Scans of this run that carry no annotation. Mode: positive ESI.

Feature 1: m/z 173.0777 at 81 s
173.0800:1000  156.1354:371  155.9745:403  154.0760:113  150.0703:465  150.0094:176  148.0802:208  147.0703:245  145.0719:453  132.0014:346  131.9543:277  131.9272:138  124.9713:277  115.9682:195  113.9652:195  103.9552:226  97.9905:126  89.9386:164  84.9619:516

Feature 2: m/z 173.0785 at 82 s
173.0759:1000  150.0815:42  150.0129:373  149.9917:135  146.9801:62  145.0711:408  136.0782:212  134.0690:281  132.0043:100  122.0183:181  116.0021:123  105.0687:127  100.1159:119  84.9602:173  83.0848:115  80.9911:88

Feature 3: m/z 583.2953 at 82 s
583.2932:1000  567.3024:11  556.8707:10  554.8953:19  530.7500:10  528.3037:13  527.2924:10  526.2965:48  525.7284:13  525.2889:179  523.2605:12  507.7700:13  481.2571:10  481.2084:10  481.1808:10  450.8031:11  425.8383:12  419.2274:11  419.1903:12  413.2338:10  382.8632:15  347.8261:11  343.8293:13  341.9478:18  323.8641:12  319.0682:9  306.1552:12  252.9113:12  248.9289:9  246.8454:10  244.0913:12  210.9157:18  186.9660:11  142.1286:15  129.0528:13  90.0675:11

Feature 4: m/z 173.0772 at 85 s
173.0791:1000  170.0879:163  167.9559:154  155.9728:167  154.9696:118  154.0775:106  152.0215:142  150.0756:537  150.0127:114  149.9384:69  148.9760:219  145.0781:447  137.9579:179  137.0908:142  136.9533:94  136.9254:142  136.0719:98  131.9294:65  125.9864:49  122.0177:207  102.9549:150  84.9601:382

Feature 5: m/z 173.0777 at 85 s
173.0790:1000  165.0897:141  161.0770:239  159.0831:282  155.9778:162  150.0146:261  149.8232:158  147.0794:239  146.0618:231  145.0723:286  144.9510:81  132.0013:175  131.9274:115  127.0646:150  127.0066:162  126.0893:128  125.9849:209  122.0204:128  113.9366:94  108.9989:184  100.9911:137  97.9898:295  88.0106:137  84.9571:115

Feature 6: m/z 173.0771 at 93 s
173.0787:1000  166.9843:28  163.0784:112  162.0080:94  159.9970:39  159.9540:25  159.0882:108  158.8479:44  158.1442:87  155.1084:73  154.0790:73  152.8737:108  150.0754:174  150.0123:149  149.9413:55  148.9757:117  148.0096:124  147.0741:67  146.0480:55  145.0781:119  143.9951:46  142.9881:83  138.1238:50  136.1738:48  134.0670:119  133.9803:209  127.0003:73  126.9656:60  125.9867:80  125.9661:193  120.9820:57  116.0015:60  102.9709:106  97.9928:165  92.8967:53  84.9605:239

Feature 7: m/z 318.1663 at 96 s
318.1628:1000  316.1769:110  314.8195:74  264.9038:99  263.9081:92  255.2332:81  252.9679:117  248.9029:148  216.1019:95  203.1738:117  119.0218:92  96.0443:113  80.0546:159

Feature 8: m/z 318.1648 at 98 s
318.1638:1000  310.9000:76  308.8278:47  301.8937:30  294.2313:22  293.2622:49  293.0056:39  292.3464:25  275.0331:46  274.9645:62  274.9260:60  258.1149:71  257.0762:57  253.9424:62  248.8949:54  246.9052:52  246.1312:60  237.0081:69  236.8065:44  231.0439:43  229.9859:43  217.0515:36  216.9660:84  199.7817:69  194.8761:39  188.9230:41  172.9903:47  134.9431:95  133.0866:39  121.0993:47  96.0826:39

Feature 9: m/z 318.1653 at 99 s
318.1638:1000  277.1083:96  277.0660:96  274.8579:115  266.8914:67  265.9082:86  253.0760:91  239.0115:94  237.0382:64  216.9638:61  216.0239:96  207.8674:53  198.9576:88  190.0532:86  156.9578:67  150.0878:80  133.0855:166  122.0941:67  82.0681:70  81.0672:96

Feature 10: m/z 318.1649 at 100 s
318.1664:1000  314.8889:79  311.9018:96  301.1973:47  295.0643:77  277.9754:60  252.8741:55  251.9406:74  248.9009:47  236.9689:115  235.0755:40  223.1544:81  202.9962:104  153.0328:51  149.0677:38  129.0567:74  99.0756:66  98.9742:32  89.0583:72

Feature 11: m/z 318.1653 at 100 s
318.1656:1000  316.2196:104  316.1590:92  293.0247:60  285.8905:90  281.1367:101  275.8652:53  266.9175:53  264.9104:71  216.8613:55  202.0573:53  166.1486:28  163.9753:83  162.0937:76  143.9884:76  131.0694:58  120.9781:67

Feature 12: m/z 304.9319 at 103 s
303.1445:317  300.9255:131  288.0088:201  286.1392:90  284.9423:211  282.9498:166  281.9960:60  281.9123:618  274.1461:116  265.9058:151  264.9038:146  263.9044:1000  245.8971:231  241.8990:166  233.9040:161  209.8701:151  198.8890:55  197.0571:106  194.9001:181  186.1134:126  183.0765:201  169.1027:136  135.0777:171  116.0468:191  89.0600:307

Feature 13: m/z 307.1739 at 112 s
305.1999:368  305.1551:736  291.1813:132  288.9039:406  287.9222:311  265.9011:208  264.9050:217  263.9097:170  257.8253:283  253.8770:208  231.9796:274  229.8683:208  227.0790:321  222.0690:377  213.8753:113  187.9375:189  187.8563:217  182.0783:274  173.0838:330  169.9322:208  149.0950:208  133.0822:321  131.0654:500  89.0568:1000

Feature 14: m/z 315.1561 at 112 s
315.1540:1000  308.9050:97  294.9315:108  285.0363:142  279.1106:60  268.0776:78  265.9203:131  264.8989:123  254.9013:112  251.0701:131  246.9083:97  234.0726:97  233.9745:194  225.0660:101  221.1437:138  221.0644:123  207.0513:123  206.7695:119  177.1143:287  175.0284:108  164.0517:78  163.0275:209  150.9915:123  149.0579:116  105.0331:123  89.0595:168

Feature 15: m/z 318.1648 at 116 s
318.1620:1000  316.2125:16  316.1542:54  301.1637:17  301.1418:13  294.9561:20  293.8993:19  291.9067:20  273.9221:34  266.9084:23  264.9099:20  264.8969:16  262.1059:18  238.9706:20  232.9832:31  228.8940:20  217.8811:23  202.9558:23  199.1570:14  198.9509:11  195.9378:40  190.0218:13  163.0606:27  152.0968:16  149.0228:17

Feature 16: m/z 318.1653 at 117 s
318.1642:1000  316.6597:22  316.2098:10  316.1550:35  314.9607:18  304.8778:9  292.9606:10  292.8996:18  292.8824:16  285.8845:14  284.9212:19  283.1683:20  262.9087:16  260.0479:14  257.8894:17  255.2326:12  227.1998:30  207.0481:12  183.0929:18  155.1028:24  146.0927:15  103.9759:19

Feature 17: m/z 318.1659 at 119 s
318.1647:1000  316.1589:60  305.9095:17  303.1317:13  299.2269:11  293.9056:8  292.8947:12  284.8800:11  283.1700:15  271.8677:12  263.0728:11  230.7980:17  219.0903:10  207.8735:9  206.0920:14  206.0201:16  189.0417:9  181.0353:13  178.0197:10  177.1095:21  163.0984:18  133.0854:29  124.0828:15  117.1199:11  107.0477:14  89.0588:13  85.0965:9

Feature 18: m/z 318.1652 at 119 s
318.1648:1000  316.1687:24  316.0350:24  315.6567:13  313.8904:9  312.0187:7  300.8960:12  286.8923:15  281.8663:8  265.8894:18  252.1262:10  243.1203:11  240.2274:11  227.2029:16  212.9775:14  191.0572:9  177.1135:19  174.0746:16  144.8561:7  133.0830:32  129.0528:10  111.0741:19  90.0619:11  89.0619:20  83.0103:11

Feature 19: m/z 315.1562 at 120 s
315.1575:1000  313.1470:59  307.1278:91  302.9110:81  294.9261:108  293.9074:105  292.9648:73  291.9145:116  266.9136:108  264.9005:67  263.9144:75  262.9232:110  261.8916:51  253.9128:67  251.0657:73  245.8973:94  243.1470:56  233.0596:73  218.1009:108  207.0514:121  189.0453:73  188.0393:81  184.1113:78  177.0873:67  177.0429:81  166.0862:202  163.0336:124  156.1357:32  152.0553:46  148.0439:148  138.9645:59  136.9547:116  134.9426:83  129.0512:91  121.9756:46  89.0598:83

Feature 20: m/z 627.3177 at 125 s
627.3195:1000  612.7052:18  608.1275:15  572.3191:10  570.3029:44  569.3115:122  569.1814:15  552.4452:20  545.9025:21  540.7076:26  529.7914:22  515.7668:17  512.0590:19  508.6552:10  497.7587:15  491.0343:22  451.1939:28  436.9198:14  423.0933:20  387.8316:17  386.3491:25  375.7247:27  337.8588:16  331.1747:24  316.1269:20  314.1776:11  311.1373:14  301.1368:19  277.8461:27  226.9018:15  181.0354:14

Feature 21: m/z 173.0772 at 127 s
173.0773:1000  168.0219:97  163.0080:74  161.0803:127  159.9850:89  158.9980:38  155.9704:103  153.9590:77  150.0138:369  148.9713:94  132.0054:91  131.9288:71  129.0506:62  122.0165:177  119.9514:103  115.9992:97  104.0094:103  102.9683:77  102.9464:103  88.0131:112

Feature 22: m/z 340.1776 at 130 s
340.1791:1000  338.1675:21  317.7452:34  313.2064:30  297.9143:17  277.0717:18  276.8087:28  263.0461:21  243.8950:20  195.8279:47  189.0479:38  161.9040:26  146.0912:18  131.9743:21  89.0591:50

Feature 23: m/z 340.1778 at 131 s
340.1801:1000  338.0933:34  337.6800:28  321.1417:40  316.8490:23  311.1792:21  308.8076:31  305.0751:24  287.8725:22  280.1363:26  274.8707:28  266.8976:24  252.0865:24  248.8955:17  233.8358:12  228.8779:27  227.1303:14  201.0565:21  178.9026:23  178.2113:38  177.1012:17  175.0949:22  171.1331:16  109.0044:24  89.0597:90

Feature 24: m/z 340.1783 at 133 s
340.1782:1000  336.8360:21  323.8680:18  315.8931:16  308.1328:17  305.1587:28  296.8843:19  293.9005:15  282.8112:10  279.1378:22  274.8614:16  266.1623:18  261.9811:30  260.8601:17  258.8915:26  239.8632:23  227.1043:23  220.8802:13  217.0641:21  207.1588:29  200.0899:21  175.0968:21  170.9610:24  161.0619:28  147.1191:25  146.9048:16  134.0891:15  133.0859:28  121.0454:24  105.0693:28  102.0670:31  89.0609:71  77.0405:22

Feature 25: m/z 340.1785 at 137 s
340.1775:1000  338.1735:20  177.1139:6  144.0780:5  133.0871:35  102.0679:6  89.0597:40

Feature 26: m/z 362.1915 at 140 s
362.1919:1000  360.1756:22  359.6848:26  166.0888:8  144.0770:8  134.0867:5  133.0846:17  124.0807:5  89.0588:19

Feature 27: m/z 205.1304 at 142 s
205.1282:1000  196.1290:113  196.0408:160  191.0438:121  178.1191:223  145.9270:131  134.9001:43  119.0001:128

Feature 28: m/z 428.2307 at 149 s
428.2298:1000  426.6659:9  426.2170:17  425.7263:73  425.2151:17  403.6859:9  283.1720:14  247.1367:8  232.1263:14  221.1398:8  210.1151:9  207.0528:12  189.0398:10  188.1032:24  186.9168:9  179.1075:11  177.1108:14  175.0992:13  166.0887:40  155.1004:13  144.0779:42  134.0887:26  133.0852:177  124.0797:37  113.0598:15  111.0728:24  102.0681:22  89.0587:136  87.0476:18

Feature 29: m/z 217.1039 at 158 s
217.1041:1000  202.0364:118  201.0636:103  133.9258:112  101.9602:115  92.8991:106

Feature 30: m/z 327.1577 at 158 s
295.1370:276  294.1081:43  268.0548:42  259.0842:51  230.0724:53  221.0943:43  202.0763:60  189.1137:50  175.0759:78  163.0730:375  162.0578:41  161.0985:51  160.0523:56  157.0637:46  152.0824:41  151.0752:51  146.0685:39  145.0679:104  143.0478:63  138.0614:129  137.0584:1000  136.0808:53  135.0841:87  133.0645:344  131.0504:198  129.0693:77  122.0355:198  121.0634:95  120.0567:38  109.0680:39  103.0758:39  103.0543:37  95.0489:44  89.0581:39  82.0744:46  79.0542:41

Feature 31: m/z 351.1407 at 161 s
351.1389:1000  349.2205:122  349.1583:142  332.1947:96  331.0973:119  305.1616:102  304.1649:140  304.1401:93  299.2001:151  296.1161:110  296.0959:145  295.2224:90  292.1344:93  292.1174:87  291.1169:201  285.1830:183  268.0935:108  265.1228:96  257.1301:201  250.0371:102  209.1117:93  201.0221:131  199.1274:105  192.1261:142  180.0417:113  179.0871:140  157.1223:108  151.0844:99  151.0336:87  150.0229:93  147.1174:105  139.0486:87  132.0530:110  125.0967:102  121.1009:96  119.0835:119

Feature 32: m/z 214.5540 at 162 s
212.9631:276  203.0482:369  202.0255:1000  195.1317:250  193.0204:329  181.2044:500  179.1479:408  170.1568:329  168.9771:579  167.9534:145  154.1323:421  149.9439:500  125.9843:211  122.0289:434  85.0664:500

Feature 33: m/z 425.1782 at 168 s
425.1779:1000  423.2674:37  423.1997:103  406.2622:70  366.1736:56  365.1597:156  365.1069:59  323.0708:41  305.1325:66  303.1292:43  303.1169:36  293.1095:34  289.1496:45  271.2153:61  267.1534:42  260.1551:35  216.1324:35  207.1732:36  195.1027:36  181.1030:45  177.1263:33  177.0689:35  177.0024:40  166.0917:96  163.1096:93  160.1214:42  150.1327:63  145.0750:36  143.0044:35  135.1147:74  133.0834:46  117.0909:43  115.0789:81  105.0684:51  87.0426:36  79.0560:42

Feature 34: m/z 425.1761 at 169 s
425.1805:1000  423.6574:81  423.2360:83  423.1890:125  423.1508:69  392.1752:69  365.1567:225  363.1319:130  358.0451:89  338.1403:103  305.1366:174  298.1368:71  279.1447:81  235.1035:87  231.1159:67  229.1443:158  221.1382:61  209.1175:130  196.1479:65  196.0892:87  181.1219:69  171.1193:79  167.1041:75  167.0850:61  161.0880:65  145.0491:67  137.0952:89  137.0583:91  136.1205:79  136.0219:69  134.0765:67  124.0854:89  97.0633:63  95.0834:89  89.0599:91  83.0846:87

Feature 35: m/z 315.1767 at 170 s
315.1781:1000  313.2047:176  313.1514:127  302.1228:75  300.9180:62  299.2517:47  282.0707:47  267.0750:58  229.0658:62  210.8753:58  201.1657:73  189.1614:58  185.0213:84  170.1101:80  160.0821:49  150.0938:65  149.0550:58  145.0803:58  145.0453:58  135.1151:65  130.0780:65  127.9860:60  120.0106:45  113.0587:51  107.0841:45  101.0597:71  95.0862:73  87.0428:98  85.0277:55

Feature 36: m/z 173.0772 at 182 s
173.0770:1000  155.9741:135  149.9396:122

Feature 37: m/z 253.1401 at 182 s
253.1385:1000  231.0405:151  177.0822:183  176.0670:146  145.1056:164  134.0448:132  133.0673:91  123.0824:155  108.0885:142  107.0471:55  95.0851:187  87.0450:87

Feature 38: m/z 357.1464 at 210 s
357.1448:1000  355.2458:23  355.2129:14  354.7157:16  333.2001:23  332.1905:123  331.1938:24  316.3251:40  316.1793:33  315.9556:40  315.1890:44  314.1870:75  309.2617:31  296.2024:45  284.1931:19  282.8643:41  281.8341:26  279.1974:28  256.1084:30  252.7498:33  235.1231:33  215.1795:28  201.1575:19  183.1320:32  177.0199:29  171.0113:25  163.1480:29  159.1143:49  145.0085:26  113.0962:20  82.0344:36

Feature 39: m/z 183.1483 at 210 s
183.1469:619  177.9772:87  156.1389:1000  131.9709:82

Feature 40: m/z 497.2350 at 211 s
497.2355:1000  495.2547:833  469.2248:22  438.2249:38  437.2125:186  435.2335:161  378.1873:23  377.1900:58  375.2145:76  372.1055:21  318.1736:25  317.1796:39  316.1920:26  315.1904:33  315.1628:23  295.2188:32  275.1210:26  213.1688:26  197.1560:30  187.0087:29  175.1499:71  173.1316:27  171.1379:45  161.1304:24  149.0969:25  146.1370:21  135.1132:55  133.0991:72  131.0847:30  121.0947:25  119.0851:34  105.0688:59  91.0573:39  87.0409:49  81.0684:30  78.0450:25

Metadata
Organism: Homo sapiens
Acquired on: maXis
This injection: extract: 90% ethanol; material: feces (swab extract)
Study: AMG 500 09202016
Repository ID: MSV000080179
